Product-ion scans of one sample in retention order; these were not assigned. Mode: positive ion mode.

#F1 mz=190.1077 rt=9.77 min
|m/e|abundance|
|:-:|:-:|
|87.0463|244|
|109.0749|170|
|109.0998|176|
|119.1212|80|
|130.0877|708|
|148.0845|161|
|160.0487|148|
|187.0487|46|
|190.1049|999|

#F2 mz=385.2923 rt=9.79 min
|m/e|abundance|
|:-:|:-:|
|95.0616|96|
|97.0647|58|
|109.0644|78|
|110.1050|58|
|123.1184|31|
|165.0928|50|
|185.1366|87|
|191.0641|53|
|207.1746|49|
|215.1243|44|
|219.0729|73|
|249.1442|58|
|259.2101|72|
|268.1586|54|
|307.1967|33|
|308.1870|40|
|315.0408|37|
|317.2076|48|
|319.2220|67|
|341.1063|49|
|344.1053|59|
|359.2032|60|
|367.3269|49|
|383.2007|46|
|383.2736|109|
|383.3174|73|
|385.2916|999|

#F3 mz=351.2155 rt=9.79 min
|m/e|abundance|
|:-:|:-:|
|90.9702|109|
|99.1164|97|
|107.9689|127|
|113.1358|158|
|133.0881|101|
|135.0805|51|
|151.0906|77|
|195.1215|162|
|229.2309|136|
|233.0786|105|
|235.1288|111|
|265.1978|49|
|273.2383|129|
|282.1865|67|
|283.0521|71|
|283.1491|105|
|290.8413|87|
|293.1411|131|
|333.1997|251|
|333.3448|97|
|335.2735|352|
|336.2820|101|
|336.3206|121|
|347.4065|49|
|349.1536|85|
|349.2011|265|
|349.3360|121|
|351.2158|999|

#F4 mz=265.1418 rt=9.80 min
|m/e|abundance|
|:-:|:-:|
|108.0743|88|
|124.0843|97|
|140.1410|214|
|149.0934|88|
|165.1158|93|
|167.0784|147|
|204.1042|85|
|208.0942|85|
|222.1083|121|
|225.2600|126|
|226.7813|128|
|249.1003|130|
|249.1396|109|
|265.1427|999|

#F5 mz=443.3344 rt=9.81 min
|m/e|abundance|
|:-:|:-:|
|117.0880|86|
|132.0910|88|
|167.1065|79|
|197.1434|54|
|211.1190|74|
|223.0928|88|
|223.1404|77|
|240.9162|67|
|255.0656|57|
|268.1095|98|
|271.0898|51|
|284.1634|67|
|286.8474|108|
|295.1184|64|
|340.9775|116|
|374.1901|79|
|375.2561|56|
|382.1697|93|
|400.3321|57|
|401.3232|79|
|402.2716|45|
|423.2567|45|
|425.3452|59|
|425.3739|61|
|441.0809|74|
|441.1889|71|
|441.3451|96|
|443.3355|999|

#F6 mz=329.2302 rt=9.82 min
|m/e|abundance|
|:-:|:-:|
|135.0018|94|
|135.1127|54|
|163.0021|111|
|188.1103|89|
|191.8974|62|
|201.0256|104|
|203.0602|84|
|213.1720|76|
|229.1464|67|
|242.0902|58|
|259.1651|82|
|261.1050|74|
|263.0909|100|
|271.1782|74|
|271.9448|56|
|283.1689|78|
|286.1474|100|
|291.1191|102|
|293.2055|71|
|295.1662|102|
|296.1884|100|
|305.0086|67|
|306.9769|67|
|309.1787|91|
|327.2185|58|
|327.2516|160|
|327.3776|134|
|329.2293|999|

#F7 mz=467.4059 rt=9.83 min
|m/e|abundance|
|:-:|:-:|
|88.0957|74|
|104.9778|51|
|176.0111|57|
|176.0876|69|
|214.2569|73|
|233.1054|52|
|239.1172|60|
|258.2311|60|
|268.3013|81|
|270.3175|101|
|282.2794|78|
|284.3239|55|
|289.0566|74|
|297.0645|58|
|297.1707|88|
|298.1277|89|
|299.1378|70|
|300.9319|64|
|301.0595|64|
|308.1410|63|
|343.2285|58|
|354.9723|57|
|385.1677|52|
|401.2231|86|
|422.2425|66|
|449.3862|59|
|465.3892|62|
|467.4077|999|

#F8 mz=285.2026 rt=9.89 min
|m/e|abundance|
|:-:|:-:|
|80.9473|202|
|86.8926|72|
|90.9777|126|
|118.0883|208|
|143.0768|163|
|153.0886|181|
|158.9939|129|
|163.0732|166|
|168.0639|148|
|188.8664|102|
|197.0764|51|
|216.9212|295|
|217.0408|160|
|217.0803|256|
|218.9162|148|
|219.0021|172|
|219.0521|123|
|226.1260|114|
|227.1300|105|
|243.1586|184|
|244.0025|151|
|258.1675|111|
|261.8922|145|
|269.1261|166|
|283.1707|166|
|285.2036|999|

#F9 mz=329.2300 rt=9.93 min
|m/e|abundance|
|:-:|:-:|
|86.0606|204|
|86.0947|129|
|97.0751|160|
|158.9662|124|
|165.1104|94|
|186.2198|173|
|187.2223|143|
|188.2192|118|
|192.0598|124|
|192.1121|138|
|195.1024|146|
|195.1357|127|
|207.1256|99|
|223.1342|157|
|240.2709|250|
|242.1178|171|
|257.2003|127|
|260.9249|91|
|267.0393|72|
|287.2007|66|
|289.1514|146|
|290.1664|99|
|296.1949|118|
|303.1709|127|
|327.1555|124|
|327.2462|179|
|327.3823|317|
|329.2280|999|

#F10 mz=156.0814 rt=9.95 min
|m/e|abundance|
|:-:|:-:|
|86.0644|69|
|97.0725|38|
|109.0789|79|
|109.0997|35|
|115.9592|55|
|156.0802|999|

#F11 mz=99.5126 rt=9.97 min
|m/e|abundance|
|:-:|:-:|
|74.9396|64|
|76.9326|101|
|78.9987|237|
|83.9382|75|
|83.9952|86|
|87.0022|138|
|87.9745|63|
|88.0040|630|
|89.0014|275|
|90.0018|55|
|91.0087|110|
|95.0111|69|
|96.0088|61|
|97.0089|999|
|98.0071|309|

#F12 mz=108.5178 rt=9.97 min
|m/e|abundance|
|:-:|:-:|
|78.0720|106|
|82.9973|138|
|86.0053|110|
|87.0044|469|
|89.0081|235|
|95.0123|220|
|96.0056|174|
|97.0136|123|
|97.0274|54|
|97.9322|39|
|98.0145|999|
|98.9738|69|
|99.0133|118|

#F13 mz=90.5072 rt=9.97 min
|m/e|abundance|
|:-:|:-:|
|78.0007|178|
|78.9975|262|
|79.0181|575|
|79.9949|133|
|82.9955|111|
|83.0535|127|
|83.9947|105|
|86.0883|135|
|87.0039|779|
|88.0047|714|
|88.0236|999|
|89.0031|198|

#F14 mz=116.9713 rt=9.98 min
|m/e|abundance|
|:-:|:-:|
|74.9381|173|
|76.9343|109|
|79.0835|28|
|85.9463|149|
|93.9541|102|
|94.9417|121|
|96.0039|130|
|97.9657|85|
|97.9893|94|
|98.9616|106|
|99.9671|28|
|106.9671|89|
|107.0124|21|
|113.9661|211|
|114.9551|166|
|116.9724|999|

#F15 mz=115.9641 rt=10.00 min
|m/e|abundance|
|:-:|:-:|
|74.9385|671|
|76.0024|500|
|77.9384|413|
|84.9594|335|
|92.9508|242|
|92.9680|179|
|93.0179|86|
|95.0130|476|
|97.0841|367|
|97.9715|999|
|97.9912|538|
|98.9618|500|
|105.0165|562|
|108.9598|702|
|109.9630|179|
|113.0256|179|
|113.9610|476|
|115.9636|975|

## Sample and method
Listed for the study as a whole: Homo sapiens, environmental samples
Mass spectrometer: maXis
Preparation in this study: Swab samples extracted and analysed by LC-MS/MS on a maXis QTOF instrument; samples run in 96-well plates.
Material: house floor surface
Dataset: Amazon skin and environmental samples
Accession: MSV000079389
